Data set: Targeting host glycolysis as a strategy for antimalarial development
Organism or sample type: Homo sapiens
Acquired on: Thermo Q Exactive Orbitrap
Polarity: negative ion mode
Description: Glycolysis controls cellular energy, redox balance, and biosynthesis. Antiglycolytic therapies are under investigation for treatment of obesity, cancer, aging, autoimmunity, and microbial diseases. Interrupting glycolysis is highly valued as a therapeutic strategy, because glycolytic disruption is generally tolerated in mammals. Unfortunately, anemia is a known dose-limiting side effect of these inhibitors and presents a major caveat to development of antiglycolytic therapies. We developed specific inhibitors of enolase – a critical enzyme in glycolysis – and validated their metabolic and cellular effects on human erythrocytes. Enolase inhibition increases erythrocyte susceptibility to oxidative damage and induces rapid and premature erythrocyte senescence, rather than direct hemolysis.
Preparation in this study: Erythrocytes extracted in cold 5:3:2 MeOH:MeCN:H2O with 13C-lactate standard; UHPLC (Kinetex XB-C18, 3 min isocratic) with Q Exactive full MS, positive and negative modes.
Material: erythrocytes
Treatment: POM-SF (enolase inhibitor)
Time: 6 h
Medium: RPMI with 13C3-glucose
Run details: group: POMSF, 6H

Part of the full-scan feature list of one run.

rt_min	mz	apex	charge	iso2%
1.25	89.924	2.7e4	-	-
1.25	200.858	2.6e4	-	-
1.25	91.930	2.6e4	-	-
1.25	449.129	2.3e4	-	-
1.25	165.836	2.3e4	-	-
1.25	107.925	2.2e4	-	-
1.25	117.917	2.2e4	-	-
1.25	162.933	2.0e4	-	-
1.25	118.898	2.0e4	-	-
1.25	197.807	2.0e4	-	-
1.25	210.930	1.9e4	-	-
1.25	176.969	1.7e4	-	-
1.25	195.810	1.6e4	-	-
1.25	140.985	1.3e4	-	-
1.25	146.922	1.3e4	-	-
1.25	91.919	1.2e4	-	-
1.25	120.895	1.2e4	-	-
1.25	178.971	1.1e4	-	-
1.25	150.909	1.1e4	-	-
1.25	146.035	1.0e4	-	-
1.26	61.987	8.4e5	-	-
1.26	106.039	1.8e5	1	-
1.26	221.957	1.4e5	1	-
1.26	174.954	1.2e5	-	-
1.26	99.924	6.3e4	-	-
1.26	176.949	4.2e4	-	-
1.26	120.055	3.7e4	-	-
1.26	305.032	2.1e4	-	-
1.26	208.939	1.9e4	-	-
1.26	153.922	1.8e4	-	-
1.26	161.011	1.6e4	-	-
1.26	152.885	1.5e4	-	-
1.26	108.922	1.2e4	-	-
1.26	134.023	1.1e4	-	-
1.28	146.964	3.7e4	-	-
1.28	211.045	3.5e4	-	-
1.28	119.945	2.0e4	-	-
1.28	129.065	1.6e4	-	-
1.28	134.888	1.5e4	-	-
1.28	178.061	1.0e4	-	-
1.29	74.023	1.1e5	-	-
1.29	144.998	2.1e4	-	-
1.29	105.044	1.2e4	-	-
1.30	125.070	1.8e4	-	-
1.30	147.029	1.2e4	-	-
1.31	91.028	5.0e4	-	-
1.31	158.977	2.0e4	-	-
1.31	164.926	9.2e3	-	-
1.31	168.077	8.3e3	-	-
1.31	84.020	7.7e3	-	-
1.33	183.014	4.0e4	-	-
1.33	79.028	1.2e4	-	-
1.33	150.947	1.1e4	-	-
1.33	73.019	9.3e3	-	-
1.33	63.991	8.9e3	-	-
1.34	172.993	7.1e4	-	-
1.34	82.016	1.1e4	-	-
1.34	90.008	8.9e3	-	-
1.34	239.103	8.5e3	-	-
1.35	188.971	2.8e5	1	-
1.35	74.023	1.1e5	-	-
1.35	85.039	8.0e4	-	-
1.35	146.960	7.4e4	-	-
1.35	222.955	3.5e4	-	-
1.35	259.022	2.8e4	-	-
1.35	118.049	2.3e4	-	-
1.35	160.060	1.9e4	-	-
1.35	90.922	1.9e4	-	-
1.35	178.942	1.5e4	-	-
1.35	150.029	1.3e4	-	-
1.35	192.958	1.2e4	-	-
1.35	116.931	8.8e3	-	-
1.35	162.930	8.4e3	-	-
1.37	130.982	9.4e3	-	-
1.37	289.945	8.6e3	-	-
1.37	250.144	8.1e3	-	-
1.37	260.104	7.9e3	-	-
1.38	135.956	8.1e3	-	-
1.38	153.021	7.0e3	-	-
1.39	114.979	9.1e3	-	-
1.39	228.964	8.6e3	-	-
1.39	151.951	7.8e3	-	-
1.39	225.087	7.3e3	-	-
1.41	60.018	2.5e4	-	-
1.41	218.958	9.8e3	-	-
1.41	270.975	9.4e3	-	-
1.41	200.173	8.7e3	-	-
1.42	202.986	5.3e5	1	2
1.42	177.967	2.2e5	-	-
1.42	160.975	1.8e5	-	-
1.42	187.009	1.4e5	1	-
1.42	118.965	3.7e4	-	-
1.42	257.924	1.3e4	-	-
1.42	195.031	1.2e4	-	-
1.42	88.047	1.2e4	-	-
1.42	173.994	9.6e3	-	-
1.42	245.129	8.1e3	-	-
1.42	118.968	7.6e3	-	-
1.43	142.065	5.4e4	-	-
1.43	186.055	3.7e4	-	-
1.43	303.961	9.8e3	-	-
1.43	165.058	8.6e3	-	-
1.43	180.049	8.0e3	-	-
1.45	150.987	2.1e5	-	-
1.45	151.987	2.0e4	-	-
1.46	168.998	6.2e5	1	7
1.46	169.998	6.7e4	-	-
1.46	229.020	6.6e4	-	-
1.46	60.016	4.7e4	-	-
1.46	189.007	4.1e4	-	-
1.46	215.004	3.0e4	-	-
1.46	61.019	2.0e4	-	-
1.46	146.996	1.4e4	-	-
1.46	268.924	1.4e4	-	-
1.46	152.984	1.4e4	-	-
1.46	206.979	1.3e4	-	-
1.46	284.990	1.3e4	-	-
1.46	135.969	9.7e3	-	-
1.46	197.092	7.8e3	-	-
1.47	201.024	2.5e5	1	14
1.47	194.905	2.9e4	-	-
1.47	338.060	1.3e4	-	-
1.47	360.976	9.3e3	-	-
1.47	302.963	8.8e3	-	-
1.47	194.097	8.5e3	-	-
1.47	378.949	6.9e3	-	-
1.48	217.002	1.2e6	1	1
1.48	159.014	3.0e4	-	-
1.48	117.003	1.0e4	-	-
1.50	174.991	2.8e5	1	-
1.50	74.023	1.3e5	-	-
1.50	132.980	7.3e4	-	-
1.50	90.970	3.0e4	-	-
1.50	220.995	2.5e4	-	-
1.50	299.006	2.3e4	-	-
1.50	256.995	1.6e4	-	-
1.50	347.039	1.5e4	-	-
1.50	242.979	1.2e4	-	-
1.50	374.992	9.9e3	-	-
1.50	172.885	6.8e3	-	-
1.54	482.138	8.5e3	2	-
1.54	194.988	7.1e3	-	-
1.55	216.853	1.7e5	-	-
1.55	217.853	3.8e4	-	-
1.55	161.912	2.4e4	-	-
1.55	214.858	1.6e4	-	-
1.55	189.978	1.4e4	-	-
1.55	218.851	9.1e3	-	-
1.55	274.917	9.1e3	-	-
1.55	214.896	8.3e3	-	-
1.55	483.638	7.2e3	-	-
1.55	199.850	6.8e3	-	-
1.57	105.018	4.3e4	-	-
1.57	238.835	7.7e3	-	-
1.58	85.003	4.7e5	-	-
1.58	116.931	1.1e4	-	-
1.60	75.007	5.9e5	-	-
1.60	89.023	5.4e5	-	-
1.60	151.987	1.1e4	-	-
1.60	173.055	8.2e3	-	-
1.60	152.984	7.1e3	-	-
1.61	229.020	3.5e4	-	-
1.61	169.998	3.3e4	-	-
1.61	152.967	1.6e4	-	-
1.61	133.013	1.2e4	-	-
1.61	118.931	1.2e4	-	-
1.61	392.965	1.1e4	-	-
1.61	187.071	9.3e3	-	-
1.61	142.061	7.8e3	-	-
1.61	170.001	7.3e3	-	-
1.61	180.058	7.2e3	-	-
1.61	76.002	6.8e3	-	-
1.62	120.029	9.3e3	-	-
1.62	115.002	8.8e3	-	-
1.62	176.982	8.6e3	-	-
1.64	136.050	5.7e4	-	-
1.64	118.925	3.9e4	-	-
1.64	237.973	1.1e4	-	-
1.64	125.927	1.0e4	-	-
1.64	238.912	8.4e3	-	-
1.64	195.076	7.3e3	-	-
1.64	190.985	7.3e3	-	-
1.64	162.930	7.3e3	-	-
1.64	185.056	6.6e3	-	-
1.65	60.015	1.5e6	-	-
1.65	232.869	1.4e4	-	-
1.65	116.931	1.2e4	-	-
1.65	137.045	9.9e3	-	-
1.65	481.638	9.1e3	-	-
1.65	219.175	8.6e3	-	-
1.65	232.997	8.5e3	-	-
1.65	209.056	8.0e3	-	-
1.66	68.012	1.3e6	-	-
1.66	85.003	7.3e5	-	-
1.66	75.007	7.0e5	-	-
1.66	96.958	6.1e4	-	-
1.66	104.034	2.0e4	-	-
1.66	215.041	6.9e3	-	-
1.68	346.055	1.1e4	-	-
1.69	136.050	6.7e4	-	-
1.69	178.043	6.7e3	-	-
1.70	68.012	1.3e6	-	-
1.70	74.023	2.3e5	-	-
1.72	98.023	5.7e5	-	-
1.72	65.997	2.4e5	-	-
1.73	75.007	6.9e5	-	-
1.73	102.062	9.1e3	-	-
1.74	135.047	1.3e4	-	-
1.75	99.055	7.0e3	-	-
1.77	195.068	8.7e3	-	-
1.78	60.016	1.3e6	-	-
1.79	338.059	9.6e3	-	-
1.79	238.912	7.5e3	-	-
1.79	61.988	6.9e3	-	-
1.81	83.023	9.9e5	-	-
1.81	235.961	7.1e3	-	-
1.81	303.961	6.9e3	-	-
1.82	60.015	1.4e6	-	-
1.82	103.029	6.6e3	-	-
1.83	194.988	9.6e3	-	-
1.86	85.003	7.7e5	-	-
1.86	75.007	7.3e5	-	-
1.86	98.023	6.4e5	-	-
1.86	72.991	4.2e5	-	-
1.86	74.023	2.2e5	-	-
1.86	60.018	2.7e4	-	-
1.86	178.043	7.2e3	-	-
1.87	91.028	8.9e4	-	-
1.87	240.081	7.3e3	-	-
1.89	68.012	1.2e6	-	-
1.89	60.016	1.2e6	1	-
1.89	89.023	5.6e5	-	-
1.89	186.051	6.9e3	-	-
1.89	185.056	6.7e3	-	-
1.90	164.070	6.9e3	-	-
1.90	168.065	6.7e3	-	-
1.91	83.023	1.0e6	-	-
1.91	198.051	8.1e3	-	-
1.91	169.122	7.8e3	-	-
1.91	109.022	7.2e3	-	-
1.93	91.028	8.9e4	-	-
1.95	68.012	1.5e6	-	-
1.95	83.023	1.2e6	-	-
1.95	85.003	8.6e5	-	-
1.95	75.007	7.7e5	-	-
1.95	141.015	7.5e5	-	-
1.95	72.991	4.5e5	-	-
1.95	65.997	2.9e5	-	-
1.95	92.024	2.3e5	-	-
1.95	157.010	8.0e3	-	-
1.95	235.961	7.6e3	-	-
1.95	107.925	7.5e3	-	-
1.97	60.015	1.5e6	-	-
1.97	151.951	7.6e3	-	-
1.97	168.077	7.3e3	-	-
1.97	116.931	7.2e3	-	-
1.97	183.040	6.7e3	-	-
1.97	303.960	6.6e3	-	-
1.98	370.922	9.0e3	-	-
1.98	260.103	7.1e3	-	-
1.98	148.039	6.6e3	-	-
1.99	69.009	7.2e3	-	-
2.00	98.023	7.0e5	-	-
2.00	74.023	2.5e5	-	-
2.00	108.019	1.5e5	-	-
2.00	136.050	9.0e4	1	-
2.00	137.045	1.2e4	-	-
2.00	237.972	1.1e4	-	-
2.00	248.960	8.2e3	-	-
2.00	73.039	8.2e3	-	-
2.00	191.073	6.9e3	-	-
2.02	118.925	2.2e4	-	-
2.02	264.952	1.9e4	-	-
2.02	187.071	8.9e3	-	-
2.02	143.020	8.0e3	-	-
2.02	121.050	7.1e3	-	-
2.03	102.062	1.1e4	-	-
2.03	130.094	6.7e3	-	-
2.04	116.042	9.2e3	-	-
2.04	151.061	7.0e3	-	-
2.04	138.037	6.8e3	-	-
2.06	68.012	1.5e6	-	-
2.08	60.016	1.2e6	-	-
2.10	74.023	2.2e5	-	-
2.10	90.922	7.9e3	-	-
2.10	109.998	7.7e3	-	-
2.10	195.076	7.6e3	-	-
2.11	98.023	6.3e5	-	-
2.11	92.024	2.2e5	-	-
2.11	137.045	1.2e4	-	-
2.12	108.027	9.8e3	-	-
2.12	143.990	8.3e3	-	-
2.14	85.003	7.9e5	-	-
2.14	91.028	1.0e5	-	-
2.14	237.062	7.7e3	-	-
2.14	211.133	7.4e3	-	-
2.14	142.013	6.8e3	-	-
2.14	187.096	6.7e3	-	-
2.15	61.019	1.8e4	-	-
2.15	178.050	6.6e3	-	-
2.16	68.012	1.3e6	-	-
2.16	164.034	8.4e3	-	-
2.19	225.087	8.1e3	-	-
2.20	136.050	9.3e4	-	-
2.20	133.050	1.2e4	-	-
2.20	77.011	7.4e3	-	-
2.20	115.021	7.1e3	-	-
2.20	171.065	7.1e3	-	-
2.22	68.012	1.4e6	-	-
2.22	83.023	1.1e6	-	-
2.22	85.003	7.9e5	-	-
2.22	75.007	7.4e5	-	-
2.22	98.023	6.6e5	-	-
2.22	112.984	5.8e5	-	-
2.22	109.039	2.9e5	-	-
2.22	92.024	2.4e5	-	-
2.22	74.023	2.3e5	-	-
2.22	91.028	9.9e4	-	-
2.22	154.995	8.4e3	-	-
2.22	61.988	6.6e3	-	-
2.23	240.081	8.4e3	-	-
2.24	60.018	2.7e4	-	-
2.24	185.081	6.7e3	-	-
2.27	60.016	1.4e6	-	-
2.27	85.003	8.4e5	-	-
2.27	75.007	7.3e5	-	-
2.27	72.991	4.4e5	-	-
2.27	74.023	2.4e5	-	-
2.27	164.070	7.8e3	-	-
2.27	257.924	7.0e3	-	-
2.27	216.991	6.7e3	-	-
2.28	68.012	1.3e6	-	-
2.28	270.942	8.6e3	-	-
2.28	238.975	7.6e3	-	-
2.28	374.992	7.6e3	-	-
2.29	237.973	1.4e4	-	-
2.29	90.922	1.2e4	-	-
2.29	119.008	1.0e4	-	-
2.29	275.966	8.4e3	-	-
2.29	210.920	8.2e3	-	-
2.29	73.039	7.2e3	-	-
2.31	232.975	2.7e5	1	-
2.31	249.977	9.6e4	-	-
2.31	207.967	5.4e4	-	-
2.31	370.922	2.5e4	-	-
2.31	393.962	2.1e4	-	-
2.31	230.979	1.6e4	-	-
2.31	392.965	1.6e4	-	-
2.31	174.969	1.6e4	-	-
2.31	91.930	1.3e4	-	-
2.31	176.959	1.3e4	-	-
2.31	210.930	1.1e4	-	-
2.31	188.948	9.7e3	-	-
2.31	351.952	8.8e3	-	-
2.31	178.043	7.8e3	-	-
2.31	412.933	7.4e3	-	-
2.31	371.920	7.1e3	-	-
2.31	268.942	6.9e3	-	-
2.31	368.926	6.8e3	-	-
2.32	60.015	1.6e6	-	-
2.32	68.012	1.4e6	-	-
2.32	152.045	5.9e4	-	-
2.32	291.988	2.7e4	-	-
2.32	218.959	2.5e4	-	-
2.32	369.924	2.2e4	-	-
2.32	190.964	1.5e4	-	-
2.32	231.978	1.4e4	-	-
2.32	189.956	1.3e4	-	-
2.32	303.961	1.1e4	-	-
2.32	235.961	1.1e4	-	-
2.32	269.248	9.7e3	-	-
2.32	147.029	9.1e3	-	-
2.32	203.990	8.2e3	-	-
2.32	102.062	8.1e3	-	-
2.32	234.963	7.8e3	-	-
2.33	162.066	9.5e3	-	-
2.33	207.941	9.0e3	-	-
2.33	335.061	8.8e3	-	-
2.33	106.927	8.3e3	-	-
2.33	129.065	6.8e3	-	-
2.33	163.951	6.6e3	-	-
2.35	411.935	1.1e4	-	-
2.35	178.050	7.4e3	-	-
2.35	225.087	7.0e3	-	-
2.35	198.051	6.9e3	-	-
2.36	136.050	9.0e4	-	-
2.36	109.022	8.4e3	-	-
2.36	249.952	7.9e3	-	-
2.36	173.056	7.4e3	-	-
2.37	60.018	2.6e4	-	-
2.37	235.963	1.5e4	-	-
2.37	176.969	1.1e4	-	-
2.37	125.070	8.4e3	-	-
2.37	111.007	7.8e3	-	-
2.39	68.012	1.3e6	-	-
2.39	107.925	8.8e3	-	-
2.39	175.961	8.5e3	-	-
2.40	74.023	2.2e5	-	-
2.41	60.007	7.9e3	-	-
2.41	77.012	6.9e3	-	-
